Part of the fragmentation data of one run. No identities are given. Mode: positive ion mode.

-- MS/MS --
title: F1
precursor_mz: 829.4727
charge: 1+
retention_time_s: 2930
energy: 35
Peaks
x: 505.288 y: 245
x: 506.299 y: 57
x: 533.263 y: 452
x: 534.375 y: 94
x: 537.250 y: 1000
x: 538.307 y: 236
x: 565.243 y: 140
x: 566.348 y: 40
x: 667.541 y: 31

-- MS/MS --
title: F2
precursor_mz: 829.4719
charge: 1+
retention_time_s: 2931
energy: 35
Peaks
x: 505.272 y: 227
x: 506.314 y: 57
x: 533.286 y: 350
x: 534.303 y: 76
x: 537.285 y: 1000
x: 538.310 y: 242
x: 565.291 y: 130
x: 566.334 y: 35
x: 667.434 y: 31

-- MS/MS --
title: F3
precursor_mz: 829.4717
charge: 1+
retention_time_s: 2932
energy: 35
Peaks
x: 505.241 y: 286
x: 506.241 y: 63
x: 533.274 y: 445
x: 534.336 y: 106
x: 537.230 y: 1000
x: 538.304 y: 229
x: 565.259 y: 175

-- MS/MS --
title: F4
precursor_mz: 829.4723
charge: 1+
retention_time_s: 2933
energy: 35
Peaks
x: 505.240 y: 266
x: 506.307 y: 57
x: 533.209 y: 379
x: 534.289 y: 95
x: 537.238 y: 1000
x: 538.327 y: 240
x: 565.276 y: 147
x: 566.272 y: 43
x: 667.384 y: 34

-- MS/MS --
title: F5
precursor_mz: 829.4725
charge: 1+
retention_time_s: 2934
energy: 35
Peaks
x: 505.250 y: 289
x: 506.357 y: 65
x: 533.265 y: 363
x: 534.249 y: 86
x: 537.303 y: 1000
x: 538.258 y: 290
x: 565.271 y: 143
x: 566.399 y: 57
x: 667.505 y: 37

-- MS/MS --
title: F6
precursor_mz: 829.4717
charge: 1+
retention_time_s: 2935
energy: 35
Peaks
x: 505.233 y: 235
x: 506.310 y: 55
x: 533.231 y: 378
x: 534.212 y: 88
x: 537.265 y: 1000
x: 538.290 y: 220
x: 565.223 y: 123
x: 566.322 y: 33

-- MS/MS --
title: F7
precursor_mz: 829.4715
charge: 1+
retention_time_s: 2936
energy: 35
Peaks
x: 505.280 y: 234
x: 506.291 y: 41
x: 533.281 y: 365
x: 534.258 y: 81
x: 537.242 y: 1000
x: 538.208 y: 265
x: 565.232 y: 131
x: 566.179 y: 40

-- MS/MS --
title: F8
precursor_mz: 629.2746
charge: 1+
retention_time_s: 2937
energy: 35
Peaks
x: 527.192 y: 93
x: 528.010 y: 148
x: 537.449 y: 125
x: 543.091 y: 212
x: 569.118 y: 429
x: 570.246 y: 93
x: 597.200 y: 1000
x: 598.284 y: 325
x: 609.484 y: 119
x: 611.387 y: 94

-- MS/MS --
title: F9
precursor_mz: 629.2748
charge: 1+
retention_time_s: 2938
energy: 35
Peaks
x: 538.418 y: 286
x: 539.382 y: 136
x: 541.658 y: 134
x: 543.238 y: 344
x: 544.254 y: 124
x: 569.214 y: 223
x: 570.245 y: 237
x: 597.182 y: 1000
x: 598.289 y: 510
x: 610.391 y: 113

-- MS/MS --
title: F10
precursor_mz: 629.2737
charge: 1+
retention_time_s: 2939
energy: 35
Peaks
x: 528.191 y: 145
x: 537.358 y: 156
x: 538.247 y: 181
x: 539.295 y: 250
x: 543.316 y: 349
x: 569.351 y: 314
x: 570.107 y: 143
x: 595.348 y: 190
x: 597.218 y: 1000
x: 598.221 y: 913

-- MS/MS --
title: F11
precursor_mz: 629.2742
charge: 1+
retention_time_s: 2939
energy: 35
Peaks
x: 448.469 y: 73
x: 469.185 y: 104
x: 514.545 y: 73
x: 538.251 y: 105
x: 543.386 y: 204
x: 569.296 y: 379
x: 578.250 y: 82
x: 597.229 y: 1000
x: 598.246 y: 278
x: 599.244 y: 104

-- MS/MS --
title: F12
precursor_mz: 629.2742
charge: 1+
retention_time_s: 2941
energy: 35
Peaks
x: 527.176 y: 129
x: 538.142 y: 190
x: 539.225 y: 127
x: 542.483 y: 148
x: 543.352 y: 266
x: 569.281 y: 384
x: 570.312 y: 131
x: 597.197 y: 1000
x: 598.347 y: 360
x: 599.304 y: 82

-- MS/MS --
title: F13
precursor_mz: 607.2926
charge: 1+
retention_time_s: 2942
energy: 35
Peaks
x: 395.204 y: 73
x: 547.259 y: 1000
x: 548.246 y: 362
x: 575.284 y: 57

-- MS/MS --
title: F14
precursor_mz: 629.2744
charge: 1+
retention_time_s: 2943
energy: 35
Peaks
x: 484.261 y: 146
x: 528.356 y: 113
x: 539.195 y: 120
x: 542.212 y: 133
x: 543.177 y: 191
x: 569.207 y: 261
x: 570.400 y: 206
x: 595.474 y: 131
x: 597.216 y: 1000
x: 598.343 y: 403

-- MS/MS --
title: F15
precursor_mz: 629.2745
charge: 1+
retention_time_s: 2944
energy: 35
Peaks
x: 527.215 y: 114
x: 528.358 y: 87
x: 538.295 y: 195
x: 542.626 y: 165
x: 543.484 y: 261
x: 569.329 y: 272
x: 570.507 y: 128
x: 597.297 y: 1000
x: 598.259 y: 311
x: 599.436 y: 82

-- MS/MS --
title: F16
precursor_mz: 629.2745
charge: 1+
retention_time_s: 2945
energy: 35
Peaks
x: 527.234 y: 103
x: 537.218 y: 81
x: 539.403 y: 78
x: 542.218 y: 124
x: 543.346 y: 290
x: 569.245 y: 388
x: 570.422 y: 196
x: 597.225 y: 1000
x: 598.349 y: 437
x: 601.410 y: 84

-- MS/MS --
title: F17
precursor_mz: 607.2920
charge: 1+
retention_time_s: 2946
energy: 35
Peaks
x: 395.235 y: 71
x: 547.257 y: 1000
x: 548.256 y: 437
x: 549.340 y: 34
x: 575.201 y: 62

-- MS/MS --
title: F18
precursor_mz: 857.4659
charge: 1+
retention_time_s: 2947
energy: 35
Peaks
x: 505.203 y: 1000
x: 506.260 y: 222
x: 533.283 y: 526
x: 534.278 y: 105
x: 565.260 y: 693
x: 566.359 y: 186
x: 593.312 y: 353
x: 594.283 y: 68
x: 797.476 y: 236
x: 798.476 y: 83

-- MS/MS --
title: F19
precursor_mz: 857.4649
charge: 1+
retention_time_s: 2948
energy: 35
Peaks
x: 505.274 y: 1000
x: 506.249 y: 188
x: 533.275 y: 343
x: 534.302 y: 111
x: 565.260 y: 515
x: 566.305 y: 107
x: 593.331 y: 328
x: 594.419 y: 78
x: 797.388 y: 257
x: 798.405 y: 119

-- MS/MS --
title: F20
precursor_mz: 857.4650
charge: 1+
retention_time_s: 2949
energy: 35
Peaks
x: 505.266 y: 1000
x: 506.243 y: 190
x: 533.254 y: 281
x: 534.348 y: 74
x: 565.291 y: 362
x: 566.395 y: 95
x: 593.322 y: 295
x: 594.312 y: 89
x: 797.447 y: 197
x: 798.448 y: 88

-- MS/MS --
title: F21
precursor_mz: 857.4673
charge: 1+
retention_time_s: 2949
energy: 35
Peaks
x: 505.228 y: 1000
x: 506.292 y: 235
x: 533.264 y: 305
x: 534.252 y: 69
x: 565.292 y: 301
x: 566.327 y: 65
x: 593.302 y: 288
x: 594.417 y: 102
x: 797.418 y: 211
x: 798.500 y: 85

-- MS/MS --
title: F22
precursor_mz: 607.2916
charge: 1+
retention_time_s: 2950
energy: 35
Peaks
x: 395.258 y: 40
x: 547.239 y: 1000
x: 548.268 y: 378
x: 549.320 y: 39
x: 575.169 y: 49

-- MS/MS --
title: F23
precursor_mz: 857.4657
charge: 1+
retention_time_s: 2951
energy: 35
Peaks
x: 505.277 y: 1000
x: 506.322 y: 202
x: 533.284 y: 178
x: 534.378 y: 44
x: 565.238 y: 177
x: 593.242 y: 332
x: 594.307 y: 75
x: 797.455 y: 234
x: 798.543 y: 102

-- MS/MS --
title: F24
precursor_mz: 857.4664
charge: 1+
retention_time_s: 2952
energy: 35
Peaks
x: 505.228 y: 1000
x: 506.335 y: 218
x: 533.233 y: 183
x: 534.304 y: 74
x: 565.262 y: 158
x: 566.291 y: 39
x: 593.305 y: 312
x: 594.288 y: 95
x: 797.403 y: 232
x: 798.433 y: 99

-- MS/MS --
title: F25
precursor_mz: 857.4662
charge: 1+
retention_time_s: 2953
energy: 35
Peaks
x: 505.201 y: 1000
x: 506.300 y: 219
x: 533.257 y: 177
x: 534.340 y: 46
x: 565.231 y: 128
x: 593.234 y: 349
x: 594.257 y: 94
x: 797.402 y: 210
x: 798.493 y: 98

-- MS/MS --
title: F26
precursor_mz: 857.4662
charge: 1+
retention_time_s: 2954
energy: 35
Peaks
x: 505.235 y: 1000
x: 506.270 y: 243
x: 533.224 y: 133
x: 534.212 y: 34
x: 565.285 y: 93
x: 593.304 y: 300
x: 594.261 y: 79
x: 797.413 y: 213
x: 798.407 y: 104

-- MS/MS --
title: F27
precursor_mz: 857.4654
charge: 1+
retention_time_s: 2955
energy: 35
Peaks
x: 505.252 y: 1000
x: 506.277 y: 205
x: 533.281 y: 125
x: 565.189 y: 72
x: 566.322 y: 30
x: 593.251 y: 329
x: 594.340 y: 87
x: 797.396 y: 223
x: 798.509 y: 93

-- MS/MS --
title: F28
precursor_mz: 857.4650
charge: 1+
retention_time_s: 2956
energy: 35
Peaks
x: 505.218 y: 1000
x: 506.325 y: 246
x: 533.245 y: 162
x: 534.220 y: 37
x: 565.353 y: 83
x: 593.327 y: 372
x: 594.289 y: 97
x: 797.426 y: 218
x: 798.446 y: 100

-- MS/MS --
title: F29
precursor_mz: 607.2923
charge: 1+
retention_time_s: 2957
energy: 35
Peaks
x: 395.311 y: 52
x: 547.271 y: 1000
x: 548.261 y: 407
x: 549.315 y: 42
x: 575.234 y: 65

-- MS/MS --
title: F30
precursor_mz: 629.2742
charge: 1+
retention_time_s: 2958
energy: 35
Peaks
x: 514.430 y: 91
x: 538.319 y: 141
x: 542.274 y: 137
x: 543.339 y: 263
x: 544.304 y: 159
x: 569.379 y: 245
x: 570.389 y: 278
x: 597.229 y: 1000
x: 598.302 y: 296
x: 599.310 y: 129

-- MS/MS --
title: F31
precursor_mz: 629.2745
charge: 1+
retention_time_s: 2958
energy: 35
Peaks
x: 527.135 y: 98
x: 528.393 y: 103
x: 538.345 y: 182
x: 543.168 y: 417
x: 569.412 y: 367
x: 570.359 y: 184
x: 571.254 y: 84
x: 595.226 y: 114
x: 597.174 y: 1000
x: 598.283 y: 336

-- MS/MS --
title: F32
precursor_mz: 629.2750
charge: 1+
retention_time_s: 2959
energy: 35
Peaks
x: 527.237 y: 120
x: 537.309 y: 200
x: 538.247 y: 144
x: 539.317 y: 161
x: 542.447 y: 209
x: 543.283 y: 344
x: 569.177 y: 319
x: 597.233 y: 1000
x: 598.201 y: 352
x: 618.867 y: 127

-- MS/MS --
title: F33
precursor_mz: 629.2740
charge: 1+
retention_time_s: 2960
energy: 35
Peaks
x: 527.274 y: 78
x: 542.007 y: 134
x: 543.200 y: 337
x: 553.525 y: 80
x: 568.658 y: 120
x: 569.333 y: 292
x: 570.310 y: 133
x: 597.132 y: 1000
x: 598.179 y: 302
x: 599.411 y: 123

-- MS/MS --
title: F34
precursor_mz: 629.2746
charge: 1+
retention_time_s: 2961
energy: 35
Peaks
x: 469.232 y: 127
x: 538.421 y: 163
x: 543.262 y: 548
x: 544.293 y: 134
x: 567.216 y: 162
x: 569.323 y: 568
x: 597.186 y: 1000
x: 598.062 y: 275
x: 609.759 y: 136
x: 611.314 y: 135

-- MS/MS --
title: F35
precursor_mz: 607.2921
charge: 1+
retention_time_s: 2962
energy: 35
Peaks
x: 395.231 y: 46
x: 547.300 y: 1000
x: 548.258 y: 358
x: 549.337 y: 34
x: 575.296 y: 54

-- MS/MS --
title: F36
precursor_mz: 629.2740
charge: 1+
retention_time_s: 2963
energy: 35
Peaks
x: 539.952 y: 105
x: 542.109 y: 161
x: 543.474 y: 233
x: 553.383 y: 148
x: 565.306 y: 104
x: 569.349 y: 283
x: 570.348 y: 175
x: 597.144 y: 1000
x: 598.303 y: 463
x: 599.404 y: 131

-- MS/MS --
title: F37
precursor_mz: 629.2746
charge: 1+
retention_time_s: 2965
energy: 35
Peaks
x: 511.383 y: 123
x: 538.217 y: 127
x: 542.405 y: 205
x: 543.163 y: 403
x: 544.311 y: 154
x: 569.493 y: 352
x: 570.386 y: 121
x: 597.254 y: 1000
x: 598.321 y: 673
x: 611.104 y: 132

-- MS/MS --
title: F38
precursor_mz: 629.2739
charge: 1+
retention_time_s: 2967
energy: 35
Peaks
x: 527.299 y: 174
x: 537.338 y: 160
x: 538.263 y: 129
x: 542.288 y: 135
x: 543.420 y: 220
x: 567.146 y: 146
x: 569.218 y: 354
x: 597.342 y: 1000
x: 598.302 y: 500
x: 599.297 y: 161

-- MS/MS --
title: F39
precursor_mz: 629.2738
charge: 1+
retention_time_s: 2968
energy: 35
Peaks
x: 484.374 y: 88
x: 527.250 y: 101
x: 539.259 y: 112
x: 542.911 y: 302
x: 543.701 y: 106
x: 569.219 y: 312
x: 570.236 y: 146
x: 597.211 y: 1000
x: 598.175 y: 204
x: 599.109 y: 117

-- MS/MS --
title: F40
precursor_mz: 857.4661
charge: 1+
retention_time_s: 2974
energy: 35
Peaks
x: 505.325 y: 358
x: 506.377 y: 74
x: 533.319 y: 853
x: 534.326 y: 225
x: 565.224 y: 1000
x: 566.210 y: 234
x: 695.501 y: 47
x: 797.473 y: 256
x: 798.493 y: 119
x: 837.510 y: 37

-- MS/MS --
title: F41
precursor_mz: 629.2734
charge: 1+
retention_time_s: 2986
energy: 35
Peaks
x: 537.455 y: 148
x: 538.282 y: 107
x: 542.707 y: 100
x: 543.321 y: 234
x: 569.264 y: 256
x: 570.250 y: 110
x: 597.187 y: 1000
x: 598.165 y: 288
x: 599.319 y: 181
x: 610.562 y: 94

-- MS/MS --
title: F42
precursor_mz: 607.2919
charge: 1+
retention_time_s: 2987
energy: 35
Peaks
x: 395.219 y: 67
x: 396.307 y: 31
x: 397.224 y: 147
x: 448.271 y: 202
x: 547.262 y: 1000
x: 548.292 y: 389
x: 549.218 y: 72
x: 575.364 y: 62
x: 577.189 y: 43

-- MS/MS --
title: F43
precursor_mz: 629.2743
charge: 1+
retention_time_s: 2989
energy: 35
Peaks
x: 527.187 y: 131
x: 538.094 y: 191
x: 542.494 y: 132
x: 543.361 y: 142
x: 544.168 y: 123
x: 569.249 y: 448
x: 570.304 y: 131
x: 597.174 y: 1000
x: 598.241 y: 235
x: 617.463 y: 140

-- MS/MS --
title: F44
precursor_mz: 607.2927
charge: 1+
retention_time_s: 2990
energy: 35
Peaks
x: 395.157 y: 57
x: 547.301 y: 1000
x: 548.278 y: 359
x: 549.320 y: 31
x: 575.242 y: 55

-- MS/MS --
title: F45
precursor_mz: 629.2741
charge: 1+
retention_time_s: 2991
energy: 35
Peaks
x: 528.212 y: 127
x: 538.266 y: 186
x: 543.332 y: 361
x: 567.715 y: 161
x: 569.399 y: 439
x: 570.373 y: 164
x: 597.195 y: 1000
x: 598.410 y: 725
x: 599.376 y: 205
x: 610.318 y: 149

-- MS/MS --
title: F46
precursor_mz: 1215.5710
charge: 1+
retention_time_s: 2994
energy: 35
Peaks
x: 547.247 y: 121
x: 607.307 y: 1000
x: 609.359 y: 36
x: 810.615 y: 45

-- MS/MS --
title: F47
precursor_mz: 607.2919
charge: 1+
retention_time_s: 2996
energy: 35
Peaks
x: 395.217 y: 74
x: 547.288 y: 1000
x: 548.287 y: 389
x: 575.350 y: 63

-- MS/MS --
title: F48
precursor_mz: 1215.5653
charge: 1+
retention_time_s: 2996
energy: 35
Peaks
x: 547.332 y: 121
x: 607.297 y: 1000
x: 609.251 y: 31
x: 810.619 y: 40

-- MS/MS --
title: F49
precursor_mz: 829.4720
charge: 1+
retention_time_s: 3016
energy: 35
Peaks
x: 505.273 y: 1000
x: 506.264 y: 242
x: 537.200 y: 57
x: 565.235 y: 423
x: 566.358 y: 112
x: 583.406 y: 67
x: 799.487 y: 44

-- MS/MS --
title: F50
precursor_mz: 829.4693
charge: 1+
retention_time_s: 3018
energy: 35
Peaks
x: 505.263 y: 1000
x: 506.341 y: 195
x: 533.309 y: 34
x: 537.279 y: 62
x: 565.285 y: 414
x: 566.381 y: 82
x: 583.359 y: 35
x: 799.486 y: 32

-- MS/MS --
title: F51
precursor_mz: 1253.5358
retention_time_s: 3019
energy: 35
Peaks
x: 609.278 y: 1000
x: 829.671 y: 132
x: 830.654 y: 39
x: 874.002 y: 71
x: 875.037 y: 37
x: 875.932 y: 75
x: 1234.859 y: 52

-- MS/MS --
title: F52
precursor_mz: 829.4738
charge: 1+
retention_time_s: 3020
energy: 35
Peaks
x: 505.268 y: 1000
x: 506.327 y: 236
x: 533.273 y: 39
x: 537.328 y: 58
x: 565.308 y: 475
x: 566.352 y: 125
x: 583.384 y: 48
x: 799.664 y: 33

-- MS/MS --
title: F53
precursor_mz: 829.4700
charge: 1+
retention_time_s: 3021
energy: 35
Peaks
x: 505.252 y: 1000
x: 506.244 y: 211
x: 533.309 y: 37
x: 537.363 y: 54
x: 565.264 y: 400
x: 566.270 y: 105
x: 583.287 y: 59
x: 799.346 y: 47

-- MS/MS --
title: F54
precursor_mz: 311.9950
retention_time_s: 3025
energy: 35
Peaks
x: 204.019 y: 297
x: 244.043 y: 209
x: 246.109 y: 941
x: 247.116 y: 510
x: 248.150 y: 323
x: 267.909 y: 210
x: 269.888 y: 536
x: 281.965 y: 486
x: 283.043 y: 372
x: 284.013 y: 1000

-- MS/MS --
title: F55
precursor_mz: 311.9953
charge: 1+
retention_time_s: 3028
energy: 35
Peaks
x: 203.972 y: 337
x: 246.043 y: 898
x: 247.060 y: 430
x: 248.129 y: 398
x: 267.967 y: 194
x: 268.896 y: 180
x: 269.886 y: 524
x: 281.962 y: 454
x: 282.979 y: 327
x: 283.956 y: 1000

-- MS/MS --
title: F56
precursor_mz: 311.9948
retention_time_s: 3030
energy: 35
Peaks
x: 204.022 y: 298
x: 246.096 y: 778
x: 247.136 y: 418
x: 248.065 y: 307
x: 267.947 y: 152
x: 268.934 y: 201
x: 269.915 y: 581
x: 282.028 y: 412
x: 283.104 y: 397
x: 284.026 y: 1000

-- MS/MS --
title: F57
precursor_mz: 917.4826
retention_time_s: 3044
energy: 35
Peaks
x: 505.214 y: 348
x: 533.251 y: 202
x: 565.244 y: 1000
x: 566.307 y: 254
x: 593.302 y: 589
x: 594.311 y: 160
x: 857.428 y: 430
x: 858.524 y: 211
x: 897.541 y: 158
x: 898.709 y: 91

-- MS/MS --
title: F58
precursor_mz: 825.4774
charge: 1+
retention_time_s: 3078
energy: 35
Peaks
x: 533.206 y: 1000
x: 534.211 y: 233

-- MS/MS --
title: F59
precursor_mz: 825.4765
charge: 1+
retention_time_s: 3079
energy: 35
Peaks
x: 533.268 y: 1000
x: 534.374 y: 246

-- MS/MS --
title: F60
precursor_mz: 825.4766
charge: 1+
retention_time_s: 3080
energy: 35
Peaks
x: 533.230 y: 1000
x: 534.313 y: 209

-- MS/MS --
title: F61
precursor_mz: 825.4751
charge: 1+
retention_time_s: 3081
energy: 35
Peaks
x: 533.226 y: 1000
x: 534.211 y: 247

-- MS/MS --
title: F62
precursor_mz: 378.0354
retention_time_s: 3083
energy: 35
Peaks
x: 308.003 y: 60
x: 309.223 y: 251
x: 310.015 y: 1000
x: 310.997 y: 136

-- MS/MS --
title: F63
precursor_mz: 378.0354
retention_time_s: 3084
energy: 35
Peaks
x: 307.980 y: 104
x: 309.228 y: 256
x: 310.007 y: 1000
x: 311.063 y: 123

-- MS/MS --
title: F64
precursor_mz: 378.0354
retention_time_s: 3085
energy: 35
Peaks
x: 307.994 y: 111
x: 309.197 y: 234
x: 310.007 y: 1000
x: 311.060 y: 122

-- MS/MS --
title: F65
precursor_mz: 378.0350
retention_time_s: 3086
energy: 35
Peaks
x: 307.950 y: 130
x: 309.220 y: 262
x: 310.003 y: 1000
x: 311.081 y: 133

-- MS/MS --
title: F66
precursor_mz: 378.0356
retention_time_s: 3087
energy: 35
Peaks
x: 308.004 y: 69
x: 309.173 y: 216
x: 310.010 y: 1000
x: 311.007 y: 110

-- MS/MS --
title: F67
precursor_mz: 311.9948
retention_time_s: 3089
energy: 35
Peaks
x: 204.003 y: 327
x: 244.051 y: 224
x: 246.073 y: 1000
x: 247.108 y: 432
x: 248.059 y: 292
x: 267.902 y: 237
x: 269.905 y: 576
x: 281.958 y: 605
x: 283.043 y: 417
x: 284.021 y: 859

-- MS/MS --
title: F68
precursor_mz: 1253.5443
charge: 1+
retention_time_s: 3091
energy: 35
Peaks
x: 448.287 y: 31
x: 609.286 y: 1000
x: 873.854 y: 67
x: 875.930 y: 54
x: 996.668 y: 50
x: 1234.805 y: 82
x: 1235.829 y: 39

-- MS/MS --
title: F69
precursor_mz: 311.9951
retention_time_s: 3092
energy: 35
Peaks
x: 203.994 y: 420
x: 244.019 y: 268
x: 246.076 y: 1000
x: 247.128 y: 447
x: 248.081 y: 278
x: 267.942 y: 253
x: 269.926 y: 574
x: 282.007 y: 872
x: 283.022 y: 352
x: 283.982 y: 938

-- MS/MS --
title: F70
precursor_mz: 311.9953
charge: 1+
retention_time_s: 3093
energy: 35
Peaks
x: 204.072 y: 353
x: 246.080 y: 1000
x: 246.993 y: 431
x: 247.968 y: 301
x: 267.913 y: 235
x: 268.941 y: 216
x: 270.035 y: 568
x: 282.024 y: 660
x: 283.025 y: 341
x: 283.998 y: 961

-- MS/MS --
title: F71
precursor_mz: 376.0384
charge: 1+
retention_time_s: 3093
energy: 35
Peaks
x: 307.918 y: 1000
x: 308.940 y: 121

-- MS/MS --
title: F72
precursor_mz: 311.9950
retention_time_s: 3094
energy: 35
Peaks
x: 203.984 y: 276
x: 245.122 y: 178
x: 246.045 y: 762
x: 247.045 y: 400
x: 247.988 y: 305
x: 269.074 y: 200
x: 270.012 y: 534
x: 282.043 y: 384
x: 283.071 y: 390
x: 284.032 y: 1000

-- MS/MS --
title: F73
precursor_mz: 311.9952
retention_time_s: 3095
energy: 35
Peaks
x: 203.963 y: 292
x: 245.056 y: 139
x: 246.035 y: 910
x: 247.040 y: 446
x: 248.023 y: 346
x: 268.972 y: 230
x: 269.944 y: 722
x: 282.046 y: 224
x: 283.044 y: 461
x: 284.015 y: 1000

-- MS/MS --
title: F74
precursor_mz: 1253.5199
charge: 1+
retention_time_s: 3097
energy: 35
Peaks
x: 448.209 y: 36
x: 609.207 y: 1000
x: 873.947 y: 68
x: 875.901 y: 46
x: 996.600 y: 31
x: 1234.606 y: 50

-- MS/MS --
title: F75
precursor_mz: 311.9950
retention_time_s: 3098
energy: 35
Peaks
x: 203.974 y: 280
x: 245.106 y: 178
x: 246.104 y: 821
x: 247.133 y: 447
x: 248.086 y: 325
x: 268.884 y: 192
x: 269.975 y: 647
x: 281.965 y: 310
x: 283.106 y: 490
x: 284.012 y: 1000

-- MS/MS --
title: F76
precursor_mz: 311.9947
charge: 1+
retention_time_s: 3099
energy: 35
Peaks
x: 203.998 y: 327
x: 244.062 y: 168
x: 246.061 y: 865
x: 247.058 y: 416
x: 248.048 y: 417
x: 268.974 y: 235
x: 269.925 y: 626
x: 281.971 y: 504
x: 282.982 y: 476
x: 283.972 y: 1000

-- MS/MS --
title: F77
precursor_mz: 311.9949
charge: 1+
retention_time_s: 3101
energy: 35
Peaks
x: 204.061 y: 315
x: 246.039 y: 1000
x: 247.030 y: 402
x: 247.999 y: 361
x: 267.931 y: 225
x: 269.116 y: 194
x: 269.972 y: 508
x: 282.058 y: 667
x: 283.086 y: 415
x: 284.008 y: 925

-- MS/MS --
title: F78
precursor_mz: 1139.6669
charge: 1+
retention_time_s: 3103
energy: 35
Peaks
x: 1010.441 y: 55
x: 1053.704 y: 33
x: 1079.478 y: 31
x: 1081.012 y: 93
x: 1081.690 y: 1000
x: 1082.635 y: 604
x: 1083.786 y: 64
x: 1112.786 y: 32
x: 1121.534 y: 420
x: 1122.592 y: 281

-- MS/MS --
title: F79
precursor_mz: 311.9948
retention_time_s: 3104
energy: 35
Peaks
x: 203.959 y: 348
x: 244.026 y: 178
x: 246.066 y: 881
x: 247.096 y: 416
x: 248.054 y: 386
x: 268.970 y: 188
x: 269.903 y: 544
x: 281.952 y: 402
x: 282.974 y: 391
x: 283.954 y: 1000

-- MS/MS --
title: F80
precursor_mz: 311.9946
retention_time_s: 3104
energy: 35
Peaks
x: 203.991 y: 296
x: 245.120 y: 177
x: 246.069 y: 818
x: 247.107 y: 495
x: 248.074 y: 390
x: 268.959 y: 192
x: 269.919 y: 682
x: 281.988 y: 443
x: 283.015 y: 375
x: 283.983 y: 1000

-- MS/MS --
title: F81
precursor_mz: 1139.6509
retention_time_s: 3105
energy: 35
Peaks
x: 1010.538 y: 42
x: 1053.607 y: 36
x: 1079.577 y: 38
x: 1081.558 y: 1000
x: 1082.603 y: 578
x: 1083.655 y: 44
x: 1121.579 y: 369
x: 1122.615 y: 269

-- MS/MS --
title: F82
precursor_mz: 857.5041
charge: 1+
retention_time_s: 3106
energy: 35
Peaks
x: 533.267 y: 1000
x: 534.274 y: 272
x: 565.273 y: 858
x: 566.335 y: 237
x: 837.558 y: 78
x: 840.459 y: 36

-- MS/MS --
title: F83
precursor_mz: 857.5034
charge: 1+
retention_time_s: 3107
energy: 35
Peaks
x: 533.265 y: 1000
x: 534.347 y: 211
x: 565.245 y: 869
x: 566.277 y: 254

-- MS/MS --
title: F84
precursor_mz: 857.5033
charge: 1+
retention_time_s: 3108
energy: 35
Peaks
x: 533.295 y: 1000
x: 534.261 y: 259
x: 565.247 y: 907
x: 566.370 y: 237
x: 695.394 y: 34

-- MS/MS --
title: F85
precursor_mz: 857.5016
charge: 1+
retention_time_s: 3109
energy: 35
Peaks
x: 533.292 y: 1000
x: 534.263 y: 264
x: 565.262 y: 906
x: 566.266 y: 272

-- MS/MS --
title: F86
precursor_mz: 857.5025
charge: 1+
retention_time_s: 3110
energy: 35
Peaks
x: 533.289 y: 1000
x: 534.346 y: 246
x: 565.236 y: 899
x: 566.251 y: 257

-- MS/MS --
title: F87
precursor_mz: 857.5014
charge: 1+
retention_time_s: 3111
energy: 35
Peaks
x: 533.272 y: 963
x: 534.320 y: 224
x: 565.254 y: 1000
x: 566.260 y: 235

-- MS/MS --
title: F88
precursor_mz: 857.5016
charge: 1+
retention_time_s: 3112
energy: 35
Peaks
x: 533.317 y: 992
x: 534.271 y: 231
x: 565.283 y: 1000
x: 566.298 y: 250

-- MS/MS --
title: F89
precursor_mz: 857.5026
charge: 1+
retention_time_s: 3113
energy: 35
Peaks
x: 533.297 y: 993
x: 534.250 y: 236
x: 565.234 y: 1000
x: 566.281 y: 281
x: 695.452 y: 34

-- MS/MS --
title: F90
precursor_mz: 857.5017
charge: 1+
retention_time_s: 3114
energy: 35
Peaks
x: 533.189 y: 966
x: 534.298 y: 245
x: 565.289 y: 1000
x: 566.271 y: 296
x: 695.388 y: 31

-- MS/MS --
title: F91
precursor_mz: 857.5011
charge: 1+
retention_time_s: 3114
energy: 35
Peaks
x: 533.267 y: 1000
x: 534.291 y: 228
x: 565.267 y: 940
x: 566.251 y: 235

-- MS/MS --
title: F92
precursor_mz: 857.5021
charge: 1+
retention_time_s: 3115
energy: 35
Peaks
x: 533.262 y: 999
x: 534.253 y: 194
x: 565.286 y: 1000
x: 566.336 y: 274

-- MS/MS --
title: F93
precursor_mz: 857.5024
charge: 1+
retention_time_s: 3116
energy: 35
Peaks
x: 533.253 y: 873
x: 534.293 y: 213
x: 565.308 y: 1000
x: 566.284 y: 247

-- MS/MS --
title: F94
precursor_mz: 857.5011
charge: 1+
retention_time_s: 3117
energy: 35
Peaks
x: 533.250 y: 871
x: 534.276 y: 206
x: 565.292 y: 1000
x: 566.352 y: 322

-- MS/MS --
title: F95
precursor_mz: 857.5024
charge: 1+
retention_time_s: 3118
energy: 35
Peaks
x: 533.225 y: 875
x: 534.228 y: 214
x: 565.298 y: 1000
x: 566.298 y: 246

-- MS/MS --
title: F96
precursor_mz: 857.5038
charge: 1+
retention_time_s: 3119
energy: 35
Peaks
x: 533.301 y: 767
x: 534.269 y: 182
x: 565.246 y: 1000
x: 566.299 y: 236
x: 695.501 y: 35

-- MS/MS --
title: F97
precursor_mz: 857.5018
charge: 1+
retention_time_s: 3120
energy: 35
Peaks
x: 533.235 y: 775
x: 534.239 y: 176
x: 565.284 y: 1000
x: 566.296 y: 259

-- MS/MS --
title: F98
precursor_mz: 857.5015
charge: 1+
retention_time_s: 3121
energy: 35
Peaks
x: 533.288 y: 818
x: 534.285 y: 188
x: 565.265 y: 1000
x: 566.279 y: 255
x: 695.541 y: 33

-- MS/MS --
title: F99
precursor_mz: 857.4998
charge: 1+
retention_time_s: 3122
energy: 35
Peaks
x: 533.258 y: 749
x: 534.403 y: 187
x: 565.284 y: 1000
x: 566.402 y: 216
x: 837.891 y: 52

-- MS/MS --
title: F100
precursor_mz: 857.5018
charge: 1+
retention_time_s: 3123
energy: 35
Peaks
x: 533.259 y: 717
x: 534.286 y: 161
x: 565.269 y: 1000
x: 566.232 y: 242
x: 838.007 y: 43

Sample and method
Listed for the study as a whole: Arabidopsis thaliana, blank sample
Acquired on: LTQ-FT (Thermo Fisher Scientific)
This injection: tissue: leaf; organism: Arabidopsis thaliana; genotype: wild-type
Data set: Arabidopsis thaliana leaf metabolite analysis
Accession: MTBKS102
